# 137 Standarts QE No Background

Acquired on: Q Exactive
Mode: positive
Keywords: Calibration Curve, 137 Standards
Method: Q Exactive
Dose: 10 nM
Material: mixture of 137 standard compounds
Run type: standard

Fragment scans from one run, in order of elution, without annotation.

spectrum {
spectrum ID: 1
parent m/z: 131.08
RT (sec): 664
79.000 <12>
85.077 <42>
88.005 <100>
89.941 <9>
97.010 <36>
98.048 <12>
115.964 <23>
}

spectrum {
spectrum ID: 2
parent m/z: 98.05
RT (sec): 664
77.999 <5>
81.045 <78>
81.053 <17>
81.071 <4>
83.056 <5>
86.982 <3>
87.005 <26>
98.048 <100>
}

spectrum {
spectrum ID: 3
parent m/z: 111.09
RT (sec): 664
78.999 <2>
88.005 <43>
94.066 <3>
97.010 <13>
111.092 <100>
}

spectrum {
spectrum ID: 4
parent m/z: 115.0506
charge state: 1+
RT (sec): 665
79.055 <4>
82.053 <100>
97.065 <50>
97.076 <14>
98.097 <7>
115.051 <37>
}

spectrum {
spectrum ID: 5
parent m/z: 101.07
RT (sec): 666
83.050 <22>
84.069 <17>
84.081 <19>
86.084 <3>
89.003 <12>
98.008 <2>
101.071 <100>
}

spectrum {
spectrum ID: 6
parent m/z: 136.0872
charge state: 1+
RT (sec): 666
82.066 <2>
93.045 <2>
95.061 <41>
96.069 <21>
108.089 <2>
109.076 <29>
119.061 <5>
136.087 <100>
}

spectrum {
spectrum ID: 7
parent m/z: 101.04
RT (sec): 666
83.050 <100>
84.069 <58>
84.081 <71>
86.044 <9>
86.085 <11>
89.002 <20>
}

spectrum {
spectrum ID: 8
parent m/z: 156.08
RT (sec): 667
97.077 <6>
98.048 <33>
110.072 <100>
114.067 <9>
139.074 <25>
}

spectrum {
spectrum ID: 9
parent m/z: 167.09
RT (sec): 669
109.076 <5>
125.082 <100>
150.103 <9>
167.093 <21>
}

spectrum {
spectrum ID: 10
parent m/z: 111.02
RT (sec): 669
78.999 <5>
88.005 <100>
94.066 <12>
96.056 <6>
96.069 <5>
97.010 <31>
}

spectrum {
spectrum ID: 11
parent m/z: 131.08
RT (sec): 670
79.000 <9>
85.077 <36>
88.005 <100>
89.941 <7>
97.010 <42>
98.048 <9>
115.964 <21>
}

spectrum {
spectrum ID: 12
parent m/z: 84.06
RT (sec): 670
83.061 <1>
84.045 <78>
84.056 <100>
84.064 <45>
84.081 <15>
}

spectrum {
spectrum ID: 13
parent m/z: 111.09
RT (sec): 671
88.005 <46>
94.066 <3>
97.010 <13>
111.092 <100>
}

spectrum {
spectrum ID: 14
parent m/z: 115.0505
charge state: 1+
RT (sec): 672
82.053 <100>
87.056 <4>
97.065 <71>
97.076 <17>
98.048 <5>
98.097 <4>
115.051 <44>
}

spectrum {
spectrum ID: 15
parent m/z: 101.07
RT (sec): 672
83.050 <21>
84.069 <13>
84.081 <24>
85.053 <1>
86.084 <2>
89.002 <12>
90.001 <2>
98.008 <5>
101.071 <100>
}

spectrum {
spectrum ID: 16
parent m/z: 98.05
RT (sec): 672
77.999 <5>
81.045 <75>
87.005 <21>
98.048 <100>
}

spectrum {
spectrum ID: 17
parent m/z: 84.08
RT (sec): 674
84.045 <75>
84.056 <100>
84.064 <52>
84.081 <18>
}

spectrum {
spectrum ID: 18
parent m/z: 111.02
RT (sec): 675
88.005 <100>
94.066 <9>
97.010 <44>
}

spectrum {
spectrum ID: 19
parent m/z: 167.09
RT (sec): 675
109.076 <5>
125.082 <100>
150.103 <11>
167.093 <20>
}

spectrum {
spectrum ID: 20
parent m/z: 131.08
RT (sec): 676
79.000 <7>
85.077 <33>
88.005 <100>
97.010 <44>
98.048 <11>
115.964 <21>
116.972 <7>
}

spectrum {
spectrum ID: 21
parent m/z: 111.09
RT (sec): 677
78.999 <3>
88.005 <44>
94.066 <4>
97.010 <14>
111.092 <100>
}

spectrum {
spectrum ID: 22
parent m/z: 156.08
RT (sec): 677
97.077 <4>
98.048 <31>
110.072 <100>
114.067 <8>
139.074 <32>
156.077 <4>
}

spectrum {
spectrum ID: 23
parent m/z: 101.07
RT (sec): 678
83.050 <35>
84.069 <16>
84.081 <29>
86.044 <3>
86.085 <3>
89.003 <17>
90.001 <3>
98.008 <5>
101.071 <100>
}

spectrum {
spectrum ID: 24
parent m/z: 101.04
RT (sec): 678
83.050 <100>
84.069 <45>
84.081 <91>
86.084 <11>
89.003 <27>
90.001 <11>
98.008 <19>
}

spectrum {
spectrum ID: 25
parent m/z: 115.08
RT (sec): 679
82.053 <100>
97.065 <66>
98.048 <7>
98.061 <5>
98.080 <4>
98.097 <5>
}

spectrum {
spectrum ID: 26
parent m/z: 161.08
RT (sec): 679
79.030 <26>
93.045 <38>
95.061 <9>
96.045 <7>
114.957 <7>
119.061 <9>
120.056 <100>
121.064 <20>
133.065 <6>
134.071 <17>
161.082 <98>
}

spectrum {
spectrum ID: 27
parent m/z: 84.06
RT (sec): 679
84.045 <91>
84.056 <100>
84.064 <47>
84.081 <12>
}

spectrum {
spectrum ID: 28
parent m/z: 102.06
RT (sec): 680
82.957 <48>
84.053 <99>
85.085 <98>
90.002 <54>
91.001 <100>
}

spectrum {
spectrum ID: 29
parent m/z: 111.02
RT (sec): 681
79.000 <5>
88.005 <100>
94.066 <6>
97.010 <31>
}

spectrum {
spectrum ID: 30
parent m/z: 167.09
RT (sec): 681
109.076 <5>
125.082 <100>
150.103 <11>
167.093 <19>
}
